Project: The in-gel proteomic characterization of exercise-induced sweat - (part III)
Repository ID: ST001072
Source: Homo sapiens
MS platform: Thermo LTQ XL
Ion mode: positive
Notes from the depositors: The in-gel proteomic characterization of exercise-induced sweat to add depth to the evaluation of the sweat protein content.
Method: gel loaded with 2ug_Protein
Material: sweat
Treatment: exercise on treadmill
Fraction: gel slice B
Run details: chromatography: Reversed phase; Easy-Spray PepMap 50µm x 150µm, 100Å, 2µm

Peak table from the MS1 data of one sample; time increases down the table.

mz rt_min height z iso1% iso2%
604.093 22.36 1.6e3 - - -
427.006 22.36 1.6e3 - - -
574.001 22.36 1.3e3 - - -
359.203 22.49 1.6e3 - - -
448.116 22.49 1.3e3 - - -
809.909 22.62 7.9e3 - - -
717.770 22.62 6.3e3 2 93 -
502.969 22.62 4.4e3 - - -
500.999 22.62 3.3e3 - - -
446.020 22.62 2.7e3 - - -
742.196 22.62 2.1e3 - - -
413.266 22.62 1.9e3 - - -
522.001 22.62 1.8e3 - - -
684.202 22.62 1.6e3 - - -
502.995 22.62 1.5e3 - - -
480.987 22.62 1.5e3 - - -
375.077 22.62 1.4e3 - - -
1013.939 22.74 6.1e3 - - -
468.993 22.74 1.4e3 - - -
817.214 22.74 1.3e3 - - -
659.997 22.87 9.9e2 - - -
530.281 23.00 1.2e4 - - -
724.777 23.00 3.3e3 - - -
628.342 23.00 2.1e3 - - -
547.260 23.00 2.0e3 - - -
367.992 23.00 9.0e2 - - -
484.323 23.13 4.1e3 - - -
702.135 23.13 3.3e3 - - -
374.080 23.13 1.6e3 - - -
416.261 23.13 1.5e3 - - -
560.304 23.13 9.4e2 - - -
513.314 23.27 5.3e3 - - -
724.117 23.27 3.2e3 - - -
1055.005 23.27 2.1e3 2 120 -
684.123 23.27 1.8e3 - - -
890.233 23.27 1.3e3 - - -
488.007 23.27 7.6e2 - - -
357.049 23.41 1.4e3 - - -
815.913 23.54 2.7e3 2 121 -
544.277 23.54 2.7e3 - - -
647.251 23.67 2.2e3 - - -
564.288 23.67 1.6e3 - - -
891.230 23.67 1.4e3 - - -
412.753 23.80 1.9e4 2 43 -
864.491 23.80 1.9e4 1 39 -
725.430 23.80 1.5e4 1 31 -
440.731 23.80 1.2e4 2 29 -
368.229 23.80 8.6e3 1 11 -
654.393 23.80 8.1e3 1 27 -
628.377 23.80 6.9e3 1 34 -
432.749 23.80 5.7e3 - - -
353.218 23.80 5.1e3 - - -
363.219 23.80 4.9e3 2 31 -
433.737 23.80 4.8e3 2 59 -
371.229 23.80 4.2e3 - - -
454.267 23.80 3.9e3 - - -
886.473 23.80 3.4e3 - - -
383.229 23.80 3.3e3 - - -
443.740 23.80 3.2e3 - - -
895.420 23.80 2.0e3 - - -
448.718 23.80 1.9e3 - - -
553.346 23.80 1.7e3 - - -
688.314 23.80 1.5e3 - - -
802.430 23.93 1.1e4 1 37 -
660.063 23.93 4.6e3 - - -
682.387 23.93 3.4e3 - - -
659.812 23.93 3.2e3 2 85 -
528.051 23.93 1.9e3 - - -
521.134 23.93 1.6e3 - - -
594.158 23.93 1.0e3 - - -
511.065 24.06 1.8e4 - - -
680.090 24.06 2.6e3 - - -
440.250 24.06 1.7e3 - - -
359.064 24.06 1.6e3 - - -
482.271 24.06 1.1e3 - - -
843.894 24.19 1.6e4 2 71 -
843.643 24.19 1.0e4 2 157 -
528.251 24.19 4.7e3 - - -
613.806 24.19 3.9e3 2 114 -
730.607 24.19 3.3e3 - - -
905.779 24.19 3.3e3 - - -
372.224 24.19 2.7e3 - - -
730.356 24.19 2.7e3 2 95 -
746.380 24.19 2.1e3 - - -
652.145 24.19 1.9e3 - - -
697.872 24.32 1.2e4 2 73 -
513.868 24.32 6.7e3 - - -
513.667 24.32 4.5e3 - - -
558.290 24.32 3.0e3 - - -
1124.856 24.32 2.4e3 - - -
906.448 24.32 2.3e3 - - -
1125.527 24.32 1.8e3 - - -
660.564 24.32 1.5e3 - - -
564.853 24.45 2.6e3 - - -
478.503 24.45 1.9e3 - - -
890.233 24.45 1.3e3 - - -
629.319 24.58 1.5e4 2 64 -
359.192 24.58 1.1e4 1 15 -
879.180 24.58 6.6e3 1 27 31
733.387 24.58 4.5e3 - - -
699.415 24.58 4.4e3 - - -
906.113 24.58 3.9e3 - - -
684.123 24.58 2.9e3 - - -
771.435 24.71 6.8e3 1 47 -
901.162 24.71 2.8e3 - - -
713.430 24.71 1.6e3 - - -
690.126 24.71 1.0e3 - - -
1008.201 24.84 5.6e3 - - -
1007.951 24.84 5.2e3 2 67 -
691.327 24.97 1.9e4 2 73 -
856.883 24.97 1.2e4 2 140 -
787.609 24.97 3.2e3 2 61 -
1007.701 24.97 2.8e3 - - -
409.540 24.97 1.9e3 - - -
443.140 24.97 1.5e3 - - -
860.638 25.10 8.4e3 - - -
860.889 25.10 7.8e3 - - -
761.371 25.10 6.1e3 2 48 -
735.403 25.23 5.9e3 1 29 -
742.196 25.36 1.5e3 - - -
401.983 25.36 9.2e2 - - -
631.312 25.50 4.7e3 - - -
647.785 25.50 3.4e3 - - -
888.924 25.50 3.1e3 - - -
511.466 25.50 2.2e3 - - -
448.116 25.50 1.3e3 - - -
573.055 25.63 1.1e4 1 20 -
595.037 25.63 1.0e4 1 18 -
861.392 25.63 5.4e3 - - -
650.789 25.63 4.7e3 - - -
588.096 25.63 2.5e3 - - -
562.302 25.63 1.4e3 - - -
617.020 25.63 1.3e3 - - -
725.164 25.63 1.1e3 - - -
604.919 25.76 3.8e3 - - -
906.874 25.76 2.4e3 - - -
758.350 25.76 1.4e3 - - -
731.404 25.89 1.2e3 - - -
513.467 26.02 4.3e3 - - -
597.027 26.02 2.5e3 - - -
770.036 26.02 2.2e3 - - -
506.104 26.02 1.8e3 - - -
653.361 26.16 1.4e4 2 89 -
870.395 26.16 9.6e3 - - -
690.344 26.16 7.4e3 2 62 -
688.387 26.16 6.4e3 1 34 -
455.097 26.16 3.0e3 - - -
566.114 26.16 1.7e3 - - -
562.635 26.16 1.6e3 - - -
612.309 26.16 1.4e3 - - -
580.122 26.16 9.7e2 - - -
659.317 26.29 7.8e3 - - -
1012.524 26.29 4.4e3 - - -
655.555 26.29 3.5e3 2 93 -
815.214 26.29 2.5e3 - - -
485.087 26.29 2.0e3 - - -
497.924 26.29 1.7e3 - - -
655.810 26.42 3.3e3 2 61 -
374.080 26.42 2.5e3 - - -
362.024 26.42 1.6e3 - - -
747.403 26.42 1.2e3 - - -
394.347 26.42 1.1e3 - - -
678.843 26.56 6.3e3 - - -
801.394 26.56 5.3e3 - - -
585.577 26.56 3.5e3 3 97 -
877.863 26.56 3.3e3 1 42 -
679.345 26.56 1.8e3 - - -
529.297 26.56 1.3e3 - - -
376.899 26.56 1.3e3 - - -
382.044 26.56 9.6e2 - - -
500.752 26.69 1.8e4 2 60 -
724.351 26.69 1.1e4 1 26 -
805.357 26.69 5.8e3 - - -
837.435 26.69 5.2e3 - - -
601.258 26.69 5.2e3 - - -
601.508 26.69 5.2e3 - - -
801.676 26.69 5.0e3 - - -
598.064 26.69 3.8e3 - - -
802.009 26.69 2.8e3 - - -
1022.480 26.69 2.3e3 - - -
399.347 26.69 1.7e3 - - -
927.493 26.82 1.6e4 1 53 -
651.346 26.82 1.6e4 1 36 -
464.250 26.82 1.0e4 - - -
764.429 26.82 7.6e3 - - -
562.037 26.82 4.7e3 - - -
562.288 26.82 3.3e3 - - -
633.323 26.82 3.2e3 - - -
488.282 26.82 2.7e3 - - -
748.712 26.82 1.7e3 - - -
1442.591 26.95 1.0e4 - - -
1442.926 26.95 7.8e3 - - -
1443.261 26.95 7.6e3 - - -
512.197 26.95 2.5e3 - - -
658.237 26.95 2.4e3 - - -
600.334 26.95 1.3e3 - - -
367.143 26.95 8.8e2 - - -
1204.168 27.08 8.7e3 - - -
685.435 27.08 5.9e3 - - -
851.411 27.08 4.2e3 3 127 -
